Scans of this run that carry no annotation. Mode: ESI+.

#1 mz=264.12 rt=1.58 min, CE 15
VS, above 50% of base peak | 99.0118 / 164.9451 / 114.9572 / 171.0401 / 136.0526
S, 20-50% | 126.9589 / 114.0754 / 115.0075 / 150.9632 / 120.9841

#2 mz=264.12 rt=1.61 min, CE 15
VS, above 50% of base peak | 114.0773 / 126.9576 / 164.9449 / 174.9799 / 186.9864 / 143.0443
S, 20-50% | 85.0230 / 115.0481 / 132.9703 / 99.0114

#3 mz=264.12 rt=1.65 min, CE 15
VS, above 50% of base peak | 114.9589 / 171.0363 / 99.0120 / 175.0595
S, 20-50% | 128.9763 / 174.9909 / 174.9823 / 127.0347 / 150.9609 / 177.0597

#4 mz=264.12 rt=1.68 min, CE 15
VS, above 50% of base peak | 171.0764 / 115.0464
S, 20-50% | 114.0764
M, 5-20% | 186.9861 / 126.9622 / 127.0349 / 99.0117 / 115.0077 / 141.0665 / 103.0057

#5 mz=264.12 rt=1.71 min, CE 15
VS, above 50% of base peak | 171.0796
S, 20-50% | 115.0473 / 173.0556 / 172.0839 / 114.0765 / 175.0637
M, 5-20% | 162.1235 / 129.0260 / 159.0388 / 171.0650

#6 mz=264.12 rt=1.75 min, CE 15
VS, above 50% of base peak | 171.0784 / 173.0560
S, 20-50% | 115.0466 / 143.0421 / 99.0118 / 173.0603
M, 5-20% | 114.9580 / 115.0082 / 127.9697 / 217.0853

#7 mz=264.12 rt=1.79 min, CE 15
VS, above 50% of base peak | 126.9600 / 114.9585 / 114.0762 / 173.0575 / 115.0467 / 99.0122 / 115.0349
S, 20-50% | 115.0072 / 125.0294 / 175.0588

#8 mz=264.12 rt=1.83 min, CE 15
VS, above 50% of base peak | 173.0567 / 87.0109 / 126.9621 / 174.9843 / 99.0118 / 171.0399 / 171.0635 / 114.9575 / 113.9518 / 86.9608

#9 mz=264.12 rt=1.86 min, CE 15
VS, above 50% of base peak | 143.0412 / 159.0393 / 126.9605 / 174.9859 / 114.9593 / 114.0767 / 105.0220 / 150.9618 / 86.9611 / 115.0074

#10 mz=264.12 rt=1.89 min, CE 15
VS, above 50% of base peak | 171.0409 / 115.0064 / 175.0636 / 86.9612 / 103.0060 / 114.0770 / 87.0114 / 85.0205 / 126.9597 / 174.9860

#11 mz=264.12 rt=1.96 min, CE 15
VS, above 50% of base peak | 136.0745 / 115.0081
S, 20-50% | 99.0124 / 129.0254 / 159.0377 / 87.0107 / 175.0619 / 83.0055 / 119.0466 / 135.0350

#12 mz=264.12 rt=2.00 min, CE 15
VS, above 50% of base peak | 136.0747
S, 20-50% | 119.0469 / 171.0405
M, 5-20% | 114.9574 / 143.0411 / 175.0615 / 129.0261 / 141.0274 / 126.9605 / 115.0077

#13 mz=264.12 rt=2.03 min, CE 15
VS, above 50% of base peak | 136.0743
M, 5-20% | 119.0454 / 126.9601 / 171.0376 / 143.0423 / 175.0601 / 117.0209 / 114.0776 / 174.9837 / 87.0112

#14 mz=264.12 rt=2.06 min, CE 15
VS, above 50% of base peak | 136.0742
M, 5-20% | 119.0472 / 114.0777 / 115.0086 / 114.9587
W, below 5% | 174.9867 / 143.0419 / 115.0361 / 159.0369

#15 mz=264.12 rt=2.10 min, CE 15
VS, above 50% of base peak | 136.0748
M, 5-20% | 171.0389 / 115.0086 / 159.0360 / 119.0462 / 99.0130 / 105.0222 / 117.0245 / 175.0632 / 126.9603

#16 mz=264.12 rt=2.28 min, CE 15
VS, above 50% of base peak | 143.0415 / 117.0238 / 171.0390 / 87.0121
S, 20-50% | 115.0333 / 105.0238 / 99.0131 / 135.0381 / 129.0257 / 115.0376

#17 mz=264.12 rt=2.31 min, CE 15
VS, above 50% of base peak | 117.0232 / 99.0107 / 143.0397 / 115.0096 / 135.0372 / 87.0096 / 171.0381
S, 20-50% | 159.0377 / 175.0607 / 101.0271

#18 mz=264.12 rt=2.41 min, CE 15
VS, above 50% of base peak | 117.0235 / 87.0104 / 159.0378 / 101.0270 / 129.0248 / 115.0075 / 103.0085 / 105.0231
S, 20-50% | 113.0289 / 135.0366

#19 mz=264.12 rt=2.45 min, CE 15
VS, above 50% of base peak | 143.0423 / 117.0240
S, 20-50% | 129.0249 / 115.0066 / 173.0550 / 161.0568 / 159.0373 / 99.0102 / 87.0095 / 103.0063

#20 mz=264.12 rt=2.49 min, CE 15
VS, above 50% of base peak | 101.0271 / 117.0239 / 103.0075
S, 20-50% | 159.0363 / 143.0434 / 105.0211 / 153.0515 / 173.0566 / 113.0278 / 115.0076

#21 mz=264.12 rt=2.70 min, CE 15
VS, above 50% of base peak | 171.0387 / 115.0091 / 99.0116 / 175.0616 / 129.0254 / 115.0349
S, 20-50% | 159.0373 / 214.8845 / 116.0362 / 143.0395

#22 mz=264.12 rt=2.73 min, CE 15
VS, above 50% of base peak | 171.0396 / 129.0244 / 175.0619
S, 20-50% | 87.0100 / 126.9608 / 99.0113 / 103.0052 / 159.0379 / 115.0068 / 141.0252

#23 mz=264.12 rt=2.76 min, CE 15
VS, above 50% of base peak | 129.0253 / 143.0427 / 114.9588 / 171.0380 / 115.0327 / 85.0234 / 115.0066 / 117.0247
S, 20-50% | 99.0092 / 103.0065

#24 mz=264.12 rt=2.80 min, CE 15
VS, above 50% of base peak | 175.0615 / 129.0257 / 105.0230 / 171.0425 / 99.0128 / 85.0207 / 115.0074
S, 20-50% | 171.0376 / 159.0387 / 143.0423

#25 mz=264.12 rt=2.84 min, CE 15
VS, above 50% of base peak | 171.0407 / 159.0366 / 175.0614 / 129.0238 / 115.0088 / 99.0120
S, 20-50% | 103.0054 / 85.0223 / 87.0109 / 177.0502

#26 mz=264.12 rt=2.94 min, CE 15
VS, above 50% of base peak | 175.0617 / 103.0063 / 115.0080 / 159.0399
S, 20-50% | 105.0228 / 129.0251 / 127.0370 / 97.0233 / 141.0277 / 114.9595

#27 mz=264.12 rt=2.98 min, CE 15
VS, above 50% of base peak | 175.0612 / 171.0398 / 115.0075
S, 20-50% | 99.0105 / 141.0266 / 143.0406 / 114.9611 / 159.0392 / 129.0271 / 83.0053

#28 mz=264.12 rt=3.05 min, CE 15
VS, above 50% of base peak | 159.0382 / 171.0398 / 175.0609 / 99.0116 / 115.0083 / 141.0259
S, 20-50% | 83.0059 / 176.0650 / 143.0435 / 117.0247

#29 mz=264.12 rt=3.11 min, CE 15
VS, above 50% of base peak | 115.0084 / 103.0072 / 171.0411 / 175.0647 / 99.0104 / 141.0262 / 175.0599 / 129.0247
S, 20-50% | 176.0620 / 87.0108

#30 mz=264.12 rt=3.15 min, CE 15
VS, above 50% of base peak | 159.0385 / 115.0078 / 175.0623 / 129.0252
S, 20-50% | 171.0425 / 143.0411 / 171.0378 / 105.0227 / 99.0117 / 87.0112

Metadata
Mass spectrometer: Waters SYNAPT G2-S
